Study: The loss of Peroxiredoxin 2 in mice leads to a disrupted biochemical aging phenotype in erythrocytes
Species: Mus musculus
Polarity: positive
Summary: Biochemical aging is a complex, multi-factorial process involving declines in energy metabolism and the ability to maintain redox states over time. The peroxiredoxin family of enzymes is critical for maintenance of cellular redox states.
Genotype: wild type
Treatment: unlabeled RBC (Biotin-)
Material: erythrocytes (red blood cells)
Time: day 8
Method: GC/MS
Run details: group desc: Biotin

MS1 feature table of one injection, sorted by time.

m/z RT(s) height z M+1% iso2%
188.2 460 7.7e4 - - -
72.3 460 1.3e5 - - -
115.1 460 7.5e4 - - -
229.2 461 1.6e5 - - -
189.2 461 7.9e4 - - -
193.1 461 6.3e4 - - -
149.1 461 9.4e4 - - -
117.2 461 7.8e4 - - -
188.4 461 6.2e4 - - -
163.2 461 1.4e5 - - -
76.2 461 7.6e4 - - -
162.8 462 1.3e5 - - -
206.6 462 1.1e5 - - -
148.1 462 1.1e5 - - -
327.1 463 6.3e4 - - -
207.9 464 7.5e4 - - -
191.1 464 9.5e4 - - -
86.2 464 7.1e4 - - -
124.1 465 1.0e5 - - -
213.2 465 7.1e4 - - -
71.1 465 2.4e5 - - -
58.0 465 1.4e5 - - -
192.1 465 7.8e4 - - -
95.6 465 7.2e4 - - -
70.2 465 8.0e4 - - -
206.2 466 7.6e4 - - -
327.1 466 6.3e4 - - -
69.1 466 9.9e4 - - -
96.2 467 6.7e4 - - -
206.5 467 1.0e5 - - -
75.1 469 2.7e5 - - -
265.2 469 2.3e5 - - -
145.9 469 1.3e5 - - -
150.1 469 9.5e4 - - -
131.1 469 9.0e4 - - -
251.1 469 8.6e4 - - -
193.0 469 8.4e4 - - -
118.1 469 8.9e4 - - -
177.2 469 8.3e4 - - -
145.2 469 8.3e4 - - -
146.2 469 1.3e5 - - -
79.0 470 1.4e5 - - -
189.4 470 8.9e4 - - -
100.1 470 7.3e4 - - -
191.2 470 2.4e5 - - -
133.2 470 2.3e5 - - -
69.0 470 1.5e5 - - -
70.2 470 1.0e5 - - -
103.0 470 1.0e5 - - -
106.1 470 9.9e4 - - -
102.3 470 8.5e4 - - -
51.2 470 8.1e4 - - -
119.2 470 7.5e4 - - -
89.9 470 2.9e5 - - -
105.1 470 2.8e5 - - -
78.1 470 2.3e5 - - -
104.1 470 1.7e5 - - -
280.5 470 1.6e5 - - -
55.1 470 1.5e5 - - -
308.1 470 1.3e5 - - -
134.2 470 1.2e5 - - -
88.9 470 1.0e5 - - -
209.2 470 1.0e5 - - -
56.3 470 1.0e5 - - -
117.0 470 9.8e4 - - -
114.9 470 7.8e4 - - -
205.3 470 7.1e4 - - -
188.4 470 7.0e4 - - -
63.0 470 6.7e4 - - -
52.0 470 6.2e4 - - -
283.1 470 1.8e5 - - -
285.1 470 1.8e5 - - -
267.2 470 1.0e5 1 16 -
249.0 470 1.0e5 - - -
286.2 470 1.0e5 1 31 -
76.2 470 9.9e4 - - -
369.3 470 8.3e4 - - -
266.1 470 7.0e4 - - -
278.9 470 6.8e4 - - -
354.4 470 6.7e4 - - -
284.2 470 6.4e4 - - -
221.1 471 8.5e4 - - -
170.2 472 2.6e5 - - -
217.2 473 7.0e4 - - -
76.0 473 6.4e4 - - -
245.1 473 2.6e5 1 20 16
189.2 473 2.5e5 - - -
190.2 473 2.1e5 - - -
191.2 473 2.1e5 - - -
55.1 473 2.0e5 - - -
175.1 473 1.7e5 - - -
149.2 473 1.7e5 1 14 -
131.0 473 1.3e5 - - -
101.0 473 1.2e5 - - -
146.0 473 1.1e5 - - -
59.1 473 1.0e5 - - -
234.1 473 1.0e5 - - -
265.0 473 9.5e4 - - -
100.2 473 6.6e4 - - -
143.1 473 6.3e4 - - -
171.1 473 6.1e4 - - -
232.8 473 2.8e5 - - -
133.1 473 2.3e5 - - -
145.4 473 1.4e5 - - -
179.1 473 1.2e5 - - -
117.1 473 8.1e4 - - -
221.2 473 8.0e4 - - -
193.2 473 6.3e4 - - -
176.5 474 8.0e4 - - -
192.2 474 8.7e4 - - -
206.2 475 8.4e4 - - -
74.3 476 6.9e4 - - -
188.0 477 8.5e4 - - -
65.9 477 6.7e4 - - -
148.1 477 8.3e4 - - -
72.1 477 7.9e4 - - -
281.1 478 1.5e5 1 23 20
69.0 478 1.1e5 - - -
209.1 478 8.6e4 - - -
65.9 480 8.2e4 - - -
191.2 480 7.0e4 - - -
206.5 480 6.5e4 - - -
96.0 481 8.9e4 - - -
74.2 481 8.0e4 - - -
120.0 481 7.3e4 - - -
280.7 482 7.5e4 - - -
69.2 482 7.0e4 - - -
206.0 483 1.1e5 - - -
56.1 484 8.6e4 - - -
86.2 484 6.3e4 - - -
72.2 485 2.4e5 - - -
71.7 485 1.8e5 - - -
271.4 485 1.1e5 - - -
299.1 485 7.1e4 - - -
190.7 485 6.7e4 - - -
57.0 485 6.5e4 - - -
122.0 485 6.4e4 - - -
270.2 485 3.0e5 - - -
180.1 485 2.3e5 1 22 -
208.1 485 2.1e5 - - -
193.0 485 1.8e5 - - -
193.7 485 1.7e5 - - -
59.2 485 1.1e5 - - -
192.1 485 1.1e5 - - -
133.1 485 1.0e5 - - -
76.1 485 9.6e4 - - -
191.2 485 9.6e4 - - -
103.1 485 9.1e4 - - -
124.1 485 7.9e4 - - -
272.2 485 7.8e4 - - -
298.2 485 7.1e4 - - -
102.1 485 7.0e4 - - -
91.1 485 6.4e4 - - -
104.0 485 8.7e4 - - -
102.9 485 8.2e4 - - -
177.9 485 7.8e4 - - -
176.9 485 6.6e4 - - -
146.5 486 1.8e5 - - -
133.1 487 2.2e5 - - -
306.1 487 1.1e5 1 29 12
132.1 487 9.7e4 - - -
292.1 487 9.1e4 - - -
188.2 488 2.8e5 - - -
59.0 488 1.8e5 - - -
117.1 488 1.6e5 - - -
204.2 488 1.6e5 - - -
216.2 488 1.5e5 - - -
149.1 488 1.4e5 - - -
130.1 488 1.3e5 - - -
203.3 488 1.3e5 - - -
70.0 488 1.2e5 - - -
217.1 488 1.1e5 - - -
131.1 488 1.1e5 - - -
201.6 488 9.1e4 - - -
115.1 488 7.8e4 - - -
129.1 488 7.4e4 - - -
174.1 488 7.0e4 - - -
189.3 488 6.8e4 - - -
229.9 488 1.7e5 - - -
99.3 488 1.7e5 - - -
128.1 488 1.2e5 - - -
206.3 488 8.8e4 - - -
61.1 488 7.9e4 - - -
142.0 488 7.8e4 - - -
190.5 488 7.0e4 - - -
71.3 488 6.3e4 - - -
176.1 488 1.7e5 - - -
281.2 489 8.7e4 - - -
230.1 489 3.0e5 - - -
258.2 489 3.0e5 - - -
154.5 489 2.7e5 - - -
146.1 489 1.1e5 - - -
58.1 489 9.5e4 - - -
131.0 489 8.8e4 - - -
55.1 489 8.2e4 - - -
228.2 489 6.5e4 - - -
145.1 489 9.8e4 - - -
228.4 489 7.7e4 - - -
153.4 489 6.9e4 - - -
96.0 489 6.2e4 - - -
